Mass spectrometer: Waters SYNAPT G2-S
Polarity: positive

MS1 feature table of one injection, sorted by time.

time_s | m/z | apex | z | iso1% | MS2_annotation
42 | 158.9639 | 6.7e4 | - | - |
46 | 203.0523 | 2.6e5 | - | - |
46 | 118.0863 | 3.2e4 | 1 | 5 |
46 | 191.0400 | 7.6e3 | - | - |
51 | 158.1175 | 1.3e4 | - | - |
51 | 145.0495 | 4.7e3 | - | - |
51 | 144.1019 | 4.7e3 | 1 | 9 |
54 | 268.1036 | 4.2e3 | - | - |
59 | 173.0789 | 3.3e3 | - | - |
62 | 188.0704 | 1.3e5 | 1 | 12 |
62 | 120.0808 | 1.0e5 | 1 | 8 |
62 | 146.0599 | 5.9e4 | 1 | 11 |
62 | 349.1820 | 3.9e4 | - | - |
62 | 379.1923 | 3.6e4 | - | - |
62 | 335.1664 | 2.9e4 | - | - |
62 | 217.1041 | 2.5e4 | - | - |
62 | 160.0756 | 2.3e4 | - | - |
62 | 305.1559 | 2.3e4 | - | - |
62 | 118.0651 | 2.0e4 | - | - |
62 | 144.0806 | 2.0e4 | - | - |
62 | 103.0544 | 1.2e4 | - | - |
62 | 249.0606 | 1.2e4 | - | - |
62 | 166.0857 | 8.7e3 | - | - |
62 | 170.0600 | 8.3e3 | - | - |
62 | 227.0788 | 7.4e3 | - | - |
62 | 132.0804 | 5.3e3 | - | - |
62 | 143.0726 | 5.0e3 | - | - |
62 | 159.0910 | 4.6e3 | 1 | 16 |
62 | 201.0738 | 4.0e3 | - | - |
62 | 142.0650 | 3.8e3 | - | - |
62 | 130.0653 | 3.4e3 | - | - |
62 | 195.0359 | 3.4e3 | - | - |
62 | 115.0544 | 2.8e3 | - | - |
62 | 225.1089 | 2.5e3 | - | - |
62 | 233.9811 | 2.3e3 | - | - |
66 | 131.9298 | 3.0e3 | - | - |
74 | 114.9841 | 5.0e3 | - | - |
74 | 174.0335 | 2.9e3 | 1 | 9 |
79 | 155.0026 | 3.9e3 | 1 | 16 |
82 | 141.9585 | 8.5e3 | 1 | 11 |
82 | 191.9408 | 5.8e3 | 1 | 12 |
82 | 209.9636 | 3.4e3 | - | - |
87 | 287.9404 | 2.9e3 | - | - |
99 | 113.9636 | 1.2e4 | 1 | 5 |
115 | 120.0808 | 1.4e4 | - | - | C8H10N+
115 | 525.2851 | 4.6e3 | 1 | 23 |
115 | 173.0784 | 4.0e3 | - | - |
118 | 599.3203 | 2.9e3 | - | - |
122 | 217.1045 | 1.8e4 | - | - |
126 | 188.0706 | 2.3e5 | - | - |
126 | 146.0600 | 1.1e5 | - | - |
126 | 144.0806 | 3.6e4 | - | - |
126 | 118.0653 | 3.1e4 | - | - |
126 | 170.0603 | 1.6e4 | - | - |
126 | 261.1305 | 1.4e4 | - | - |
126 | 130.0652 | 3.4e3 | - | - |
126 | 160.0756 | 3.1e3 | - | - |
126 | 157.0834 | 2.8e3 | - | - |
130 | 379.1920 | 1.8e4 | 1 | 15 |
130 | 467.2440 | 1.4e4 | 1 | 23 |
130 | 437.2339 | 1.2e4 | - | - |
130 | 195.0357 | 3.5e3 | - | - |
135 | 423.2182 | 2.5e4 | 1 | 19 |
135 | 555.2964 | 4.9e3 | 1 | 24 |
135 | 225.1093 | 4.6e3 | 1 | 13 |
135 | 215.1248 | 4.6e3 | 1 | 10 |
138 | 481.2593 | 1.5e4 | 1 | 24 |
143 | 393.2079 | 4.2e4 | - | - |
143 | 525.2854 | 7.9e3 | 1 | 25 |
146 | 569.3110 | 1.2e4 | 1 | 26 |
146 | 511.2702 | 1.1e4 | 1 | 23 |
150 | 437.2339 | 3.4e4 | - | - |
155 | 209.0783 | 8.1e3 | - | - |
155 | 555.2953 | 3.0e3 | - | - |
158 | 285.1296 | 3.7e3 | 1 | 20 |
166 | 525.2850 | 1.6e4 | - | - |
178 | 239.0885 | 2.9e3 | - | - |
206 | 241.1041 | 6.8e3 | - | - |
214 | 239.0881 | 4.1e3 | - | - |
242 | 185.1148 | 3.6e3 | 1 | 6 |
250 | 245.8939 | 3.3e3 | - | - |
262 | 179.0638 | 1.8e5 | 1 | 9 |
262 | 136.0216 | 5.0e3 | - | - |
266 | 215.1266 | 3.0e3 | 1 | 9 |
266 | 313.1612 | 2.4e3 | 1 | 17 |
270 | 211.0939 | 1.5e4 | - | - |
270 | 227.0588 | 1.1e4 | - | - |
270 | 198.0335 | 1.0e4 | - | - |
270 | 283.0495 | 8.9e3 | 1 | 21 |
270 | 233.0757 | 7.6e3 | - | - |
270 | 320.0000 | 6.1e3 | - | - |
270 | 139.0067 | 5.0e3 | - | - |
270 | 155.9868 | 3.5e3 | - | - |
270 | 140.0682 | 3.0e3 | - | - |
270 | 245.0312 | 3.0e3 | - | - |
278 | 255.1197 | 1.2e4 | 1 | 13 |
278 | 137.9874 | 8.7e3 | - | - |
278 | 130.9664 | 2.4e3 | - | - |
286 | 195.9119 | 8.4e3 | - | - |
290 | 236.9381 | 2.5e3 | - | - |
294 | 250.8994 | 2.4e3 | - | - |
298 | 112.9559 | 2.9e3 | - | - |
303 | 151.9222 | 2.6e3 | - | - |
306 | 190.9330 | 8.0e3 | - | - |
306 | 208.9433 | 3.2e3 | - | - |
318 | 152.0165 | 2.1e4 | 1 | 8 |
318 | 233.1146 | 3.5e3 | 1 | 14 |
318 | 218.9277 | 2.8e3 | - | - |
326 | 167.9170 | 2.8e3 | - | - |
326 | 233.0780 | 2.5e3 | - | - |
334 | 268.9097 | 7.0e3 | - | - |
339 | 755.3685 | 4.5e3 | 2 | 71 |
339 | 755.1154 | 2.6e3 | 2 | 102 |
346 | 233.0775 | 3.3e3 | - | - |
358 | 715.2016 | 2.9e3 | - | - |
358 | 715.0319 | 2.6e3 | 3 | 120 |
374 | 811.0079 | 6.6e3 | - | - |
374 | 848.7377 | 6.4e3 | - | - |
374 | 847.5027 | 5.3e3 | - | - |
374 | 811.6613 | 5.2e3 | - | - |
374 | 847.8018 | 3.9e3 | - | - |
374 | 778.5335 | 3.6e3 | - | - |
374 | 848.8299 | 3.3e3 | - | - |
374 | 849.2391 | 3.2e3 | - | - |
374 | 846.0978 | 3.2e3 | - | - |
374 | 814.4083 | 3.1e3 | - | - |
374 | 812.9594 | 2.9e3 | - | - |
374 | 814.3178 | 2.5e3 | - | - |
379 | 269.1353 | 1.5e5 | - | - |
379 | 229.1430 | 4.5e4 | - | - |
379 | 813.7423 | 4.4e3 | - | - |
379 | 813.6656 | 3.0e3 | - | - |
379 | 848.9297 | 2.6e3 | 2 | 74 |
379 | 813.6153 | 2.3e3 | - | - |
387 | 780.5435 | 3.1e3 | 1 | 53 |
387 | 703.5699 | 3.1e3 | 1 | 46 |
391 | 828.5458 | 4.6e3 | 1 | 50 |
391 | 780.5497 | 2.6e3 | 1 | 63 |
396 | 480.2755 | 9.1e3 | - | - |
396 | 538.2777 | 5.7e3 | - | - |
396 | 462.2642 | 4.6e3 | - | - |
399 | 235.1298 | 2.3e3 | - | - |
408 | 832.5796 | 2.2e3 | - | - |
411 | 291.1560 | 4.1e3 | - | - |
420 | 213.1456 | 1.4e4 | - | - |
420 | 249.1455 | 3.1e3 | - | - |
420 | 492.2861 | 2.9e3 | - | - |
428 | 257.1738 | 1.9e4 | - | - |
428 | 411.2427 | 5.7e3 | - | - |
428 | 433.2559 | 5.5e3 | - | - |
428 | 499.2949 | 4.9e3 | - | - |
428 | 477.2820 | 4.6e3 | - | - |
428 | 171.1005 | 3.0e3 | - | - |
428 | 711.4468 | 2.7e3 | - | - |
428 | 667.4204 | 2.4e3 | - | - |
432 | 261.1089 | 2.3e4 | 1 | 14 |
432 | 462.2657 | 9.4e3 | 1 | 29 |
432 | 543.3202 | 3.0e3 | - | - |
436 | 355.2621 | 2.5e4 | - | - |
436 | 373.2727 | 1.8e4 | - | - |
436 | 167.9935 | 8.8e3 | - | - |
440 | 484.2903 | 8.4e3 | - | - |
440 | 506.3031 | 6.8e3 | - | - |
440 | 528.3166 | 6.7e3 | - | - |
440 | 550.3288 | 6.0e3 | - | - |
440 | 440.2648 | 5.9e3 | - | - |
440 | 418.2525 | 5.5e3 | - | - |
440 | 594.3557 | 3.9e3 | - | - |
440 | 115.9640 | 2.7e3 | - | - |
445 | 250.1772 | 4.0e4 | - | - |
445 | 277.1400 | 2.2e3 | - | - |
448 | 288.2891 | 9.8e5 | 1 | 16 | C17H38NO2+
448 | 244.2630 | 1.6e5 | 1 | 15 |
448 | 557.3357 | 6.5e3 | 2 | 60 |
448 | 513.3109 | 6.2e3 | - | - |
448 | 601.3638 | 5.8e3 | 2 | 67 |
448 | 623.3760 | 5.1e3 | - | - |
448 | 535.8252 | 4.4e3 | 2 | 45 |
448 | 579.8516 | 3.9e3 | - | - |
448 | 480.2752 | 3.5e3 | 1 | 32 |
448 | 645.3872 | 3.4e3 | - | - |
448 | 538.2778 | 3.0e3 | - | - |
453 | 286.2731 | 9.9e3 | - | - |
453 | 268.2627 | 6.8e3 | - | - |
453 | 491.7995 | 2.8e3 | - | - |
453 | 498.2869 | 2.4e3 | 1 | 36 |
457 | 304.2837 | 2.7e4 | - | - |
457 | 167.9935 | 2.2e4 | - | - |
457 | 302.2682 | 1.7e4 | - | - |
457 | 270.2782 | 1.1e4 | - | - |
457 | 271.1876 | 8.0e3 | - | - |
457 | 608.3702 | 7.2e3 | - | - |
457 | 652.3951 | 5.3e3 | - | - |
457 | 674.9094 | 3.3e3 | - | - |
457 | 457.2698 | 2.3e3 | - | - |
461 | 564.3434 | 7.1e3 | - | - |
465 | 805.5554 | 3.7e3 | - | - |
469 | 513.3097 | 5.7e3 | - | - |
469 | 557.3353 | 3.1e3 | - | - |
469 | 275.1614 | 2.9e3 | - | - |
474 | 316.3202 | 3.4e5 | - | - | C19H42NO2+
474 | 272.2940 | 7.5e4 | - | - |
474 | 491.2937 | 5.8e3 | 3 | 53 |
474 | 469.2850 | 5.1e3 | 2 | 51 |
478 | 586.3573 | 1.3e4 | 2 | 54 |
478 | 447.2688 | 6.7e3 | 3 | 53 |
478 | 403.2454 | 6.7e3 | - | - |
478 | 608.8718 | 6.5e3 | - | - |
478 | 630.3829 | 6.5e3 | - | - |
478 | 425.2588 | 6.4e3 | - | - |
478 | 583.8793 | 2.7e3 | - | - |
478 | 535.6497 | 2.5e3 | - | - |
478 | 520.6415 | 2.4e3 | - | - |
483 | 498.3056 | 2.4e4 | - | - |
483 | 520.3182 | 2.0e4 | 2 | 54 |
483 | 542.3304 | 1.5e4 | 2 | 58 |
483 | 564.3436 | 1.4e4 | 2 | 51 |
483 | 703.4295 | 6.8e3 | 2 | 74 |
483 | 476.6160 | 5.4e3 | - | - |
483 | 506.2954 | 4.7e3 | - | - |
483 | 550.3215 | 4.0e3 | - | - |
483 | 678.9361 | 3.6e3 | - | - |
483 | 725.9433 | 3.0e3 | - | - |
483 | 330.2996 | 2.9e3 | - | - |
483 | 747.4544 | 2.6e3 | 2 | 84 |
486 | 637.3903 | 2.6e4 | 2 | 62 |
486 | 454.2798 | 2.5e4 | 2 | 48 |
486 | 476.2925 | 2.5e4 | 1 | 19 |
486 | 659.4038 | 1.6e4 | 2 | 66 |
486 | 681.4163 | 1.2e4 | - | - |
486 | 612.8996 | 7.8e3 | - | - |
486 | 462.2738 | 7.4e3 | - | - |
486 | 634.9152 | 6.3e3 | - | - |
486 | 540.3215 | 5.5e3 | - | - |
486 | 139.9877 | 5.3e3 | - | - |
486 | 656.9271 | 4.4e3 | 2 | 75 |
486 | 432.5900 | 4.1e3 | 3 | 75 |
486 | 667.3923 | 3.3e3 | - | - |
486 | 584.0153 | 3.0e3 | 3 | 105 |
486 | 648.4131 | 2.5e3 | - | - |
490 | 571.3522 | 4.3e4 | 2 | 63 |
490 | 593.3639 | 4.0e4 | 2 | 59 |
490 | 615.3784 | 3.1e4 | 2 | 60 |
490 | 797.5176 | 1.5e4 | - | - |
490 | 732.4503 | 1.3e4 | 2 | 81 |
490 | 495.9627 | 1.2e4 | 3 | 79 |
490 | 510.6385 | 1.1e4 | 3 | 87 |
490 | 579.3394 | 7.7e3 | - | - |
490 | 410.7564 | 7.5e3 | - | - |
490 | 525.3109 | 7.3e3 | 3 | 91 |
490 | 560.3614 | 5.8e3 | - | - |
490 | 603.3621 | 5.3e3 | 3 | 75 |
490 | 588.6865 | 4.1e3 | 3 | 122 |
490 | 554.6639 | 3.9e3 | 3 | 136 |
490 | 100.9567 | 3.6e3 | - | - |
490 | 618.0378 | 3.3e3 | - | - |
490 | 740.4440 | 2.8e3 | - | - |
490 | 141.9833 | 2.6e3 | - | - |
490 | 633.0461 | 2.4e3 | - | - |
495 | 505.3131 | 6.0e4 | 2 | 47 |
495 | 527.3262 | 5.4e4 | 2 | 54 |
495 | 549.3365 | 4.6e4 | 2 | 49 |
495 | 666.4117 | 4.5e4 | 2 | 67 |
495 | 688.4249 | 2.6e4 | 2 | 68 |
495 | 710.4345 | 1.6e4 | 2 | 71 |
495 | 544.6599 | 1.3e4 | 3 | 87 |
495 | 466.6133 | 1.3e4 | 3 | 67 |
495 | 559.3368 | 1.2e4 | 3 | 69 |
495 | 481.2880 | 1.1e4 | 3 | 74 |
495 | 535.3144 | 1.1e4 | - | - |
495 | 685.9462 | 9.0e3 | - | - |
495 | 574.0086 | 8.5e3 | 3 | 106 |
495 | 513.3010 | 7.6e3 | - | - |
495 | 674.4020 | 7.4e3 | - | - |
495 | 655.4195 | 6.7e3 | - | - |
495 | 677.4359 | 5.3e3 | - | - |
495 | 708.4614 | 3.5e3 | - | - |
495 | 769.4755 | 3.0e3 | - | - |
495 | 696.4194 | 2.9e3 | - | - |
495 | 718.4273 | 2.9e3 | - | - |
498 | 600.3730 | 7.3e4 | 2 | 62 |
498 | 622.3856 | 7.1e4 | 2 | 66 |
498 | 644.3989 | 5.1e4 | 2 | 70 |
498 | 461.2873 | 4.4e4 | - | - |
498 | 608.3635 | 1.9e4 | 1 | 31 |
498 | 515.3104 | 1.9e4 | 3 | 85 |
498 | 761.4716 | 1.8e4 | 2 | 80 |
498 | 529.9857 | 1.6e4 | 3 | 83 |
498 | 619.9080 | 1.6e4 | 2 | 76 |
498 | 641.9213 | 1.4e4 | - | - |
498 | 652.3876 | 1.1e4 | 1 | 37 |
498 | 783.4809 | 1.1e4 | 2 | 75 |
498 | 611.3930 | 9.6e3 | - | - |
498 | 633.4074 | 8.0e3 | 2 | 110 |
498 | 608.0333 | 7.1e3 | - | - |
498 | 622.7088 | 5.9e3 | 3 | 91 |
498 | 630.8807 | 5.8e3 | - | - |
498 | 758.9949 | 4.5e3 | - | - |
498 | 520.9731 | 3.1e3 | - | - |
498 | 613.6954 | 2.4e3 | - | - |
503 | 556.3469 | 9.0e4 | 2 | 60 |
503 | 578.3599 | 7.8e4 | - | - |
503 | 695.4325 | 6.0e4 | 2 | 68 |
503 | 717.4458 | 3.7e4 | 2 | 74 |
503 | 739.4580 | 2.4e4 | 2 | 69 |
503 | 471.2844 | 2.4e4 | - | - |
503 | 485.9604 | 2.3e4 | 3 | 72 |
503 | 564.0082 | 2.1e4 | 3 | 141 |
503 | 500.6353 | 2.1e4 | 3 | 77 |
503 | 597.8944 | 1.5e4 | - | - |
503 | 578.6830 | 1.4e4 | 3 | 95 |
503 | 259.1673 | 1.4e4 | - | - |
503 | 714.9688 | 1.3e4 | 2 | 70 |
503 | 589.3818 | 8.8e3 | - | - |
503 | 593.6937 | 8.6e3 | - | - |
503 | 567.3656 | 8.5e3 | - | - |
503 | 725.4347 | 8.4e3 | - | - |
503 | 834.5209 | 7.5e3 | - | - |
503 | 642.0569 | 4.9e3 | - | - |
503 | 569.6708 | 4.1e3 | - | - |
503 | 591.7073 | 3.5e3 | - | - |
503 | 124.9644 | 2.4e3 | - | - |
507 | 494.3216 | 4.2e5 | - | - |
507 | 651.4064 | 9.9e4 | 2 | 66 |
507 | 534.3342 | 8.7e4 | 2 | 58 |
507 | 512.3215 | 8.6e4 | - | - |
507 | 673.4195 | 6.8e4 | 2 | 68 |
507 | 768.4805 | 3.0e4 | 2 | 75 |
507 | 519.9828 | 2.8e4 | 3 | 119 |
507 | 534.6575 | 2.8e4 | 3 | 83 |
507 | 648.9284 | 2.5e4 | 2 | 74 |
507 | 790.4929 | 1.9e4 | 2 | 78 |
507 | 549.6680 | 1.8e4 | 3 | 55 |
507 | 640.4141 | 1.6e4 | - | - |
507 | 681.4091 | 1.4e4 | 2 | 63 |
507 | 671.4433 | 1.3e4 | - | - |
507 | 812.5043 | 1.2e4 | 2 | 81 |
507 | 612.7060 | 1.2e4 | 3 | 90 |
507 | 359.2390 | 1.2e4 | - | - |
507 | 662.4283 | 1.2e4 | - | - |
507 | 627.3796 | 9.0e3 | 3 | 100 |
507 | 660.3980 | 6.7e3 | - | - |
507 | 788.0171 | 6.4e3 | - | - |
507 | 683.4150 | 4.1e3 | - | - |
507 | 727.4409 | 3.1e3 | - | - |
507 | 252.1621 | 2.9e3 | - | - |
507 | 274.1752 | 2.6e3 | - | - |
507 | 596.3691 | 2.2e3 | - | - |
512 | 607.3809 | 1.1e5 | 2 | 63 |
512 | 629.3942 | 8.4e4 | 2 | 63 |
512 | 724.4540 | 6.5e4 | 2 | 73 |
512 | 490.3085 | 6.4e4 | - | - |
512 | 746.4665 | 3.9e4 | 2 | 82 |
512 | 604.9026 | 2.9e4 | - | - |
512 | 490.6326 | 2.4e4 | 3 | 77 |
512 | 568.6801 | 2.0e4 | 3 | 89 |
512 | 583.3562 | 1.9e4 | - | - |
512 | 743.9878 | 1.5e4 | 2 | 86 |
512 | 598.0302 | 1.3e4 | 3 | 88 |
512 | 754.4563 | 1.0e4 | 2 | 61 |
512 | 661.4035 | 7.7e3 | - | - |
512 | 735.4747 | 7.0e3 | - | - |
512 | 638.3834 | 6.2e3 | - | - |
512 | 653.4069 | 5.8e3 | - | - |
512 | 697.4317 | 5.3e3 | - | - |
512 | 281.1834 | 3.4e3 | - | - |
512 | 595.3638 | 3.1e3 | - | - |
516 | 568.3374 | 1.6e6 | 1 | 31 | LPC 22:6, C30H50NO7P [M+H]+
516 | 563.3553 | 1.2e5 | 2 | 60 |
516 | 680.4280 | 1.0e5 | 2 | 72 |
516 | 702.4409 | 7.0e4 | 2 | 76 |
516 | 797.5015 | 3.2e4 | 2 | 71 |
516 | 677.9495 | 3.1e4 | 2 | 76 |
516 | 539.3292 | 2.7e4 | 3 | 76 |
516 | 586.3721 | 2.5e4 | - | - |
516 | 554.0051 | 2.4e4 | 3 | 88 |
516 | 699.9638 | 2.3e4 | - | - |
516 | 819.5149 | 2.0e4 | - | - |
516 | 669.4361 | 1.8e4 | - | - |
516 | 617.7119 | 1.1e4 | - | - |
516 | 632.0534 | 1.0e4 | 3 | 100 |
516 | 646.7289 | 6.2e3 | - | - |
516 | 829.5091 | 3.6e3 | - | - |
516 | 303.1953 | 3.2e3 | - | - |
516 | 621.3817 | 3.2e3 | - | - |
516 | 719.4735 | 2.6e3 | - | - |
520 | 520.3377 | 5.6e6 | 1 | 32 | LPC 18:2, C26H50NO7P [M+H]+
520 | 542.3194 | 6.8e5 | - | - | C26H50NNaO7P+
520 | 658.4151 | 7.4e4 | 2 | 73 |
520 | 775.4888 | 3.6e4 | 2 | 80 |
520 | 825.5511 | 2.8e4 | - | - |
520 | 655.9367 | 2.4e4 | - | - |
520 | 524.6548 | 1.8e4 | - | - |
520 | 625.4085 | 1.4e4 | - | - |
520 | 773.0098 | 1.4e4 | 2 | 82 |
520 | 603.0379 | 8.0e3 | - | - |
520 | 667.4046 | 7.6e3 | - | - |
520 | 799.4983 | 5.7e3 | - | - |
520 | 189.1481 | 4.6e3 | - | - |
520 | 288.1912 | 3.0e3 | - | - |
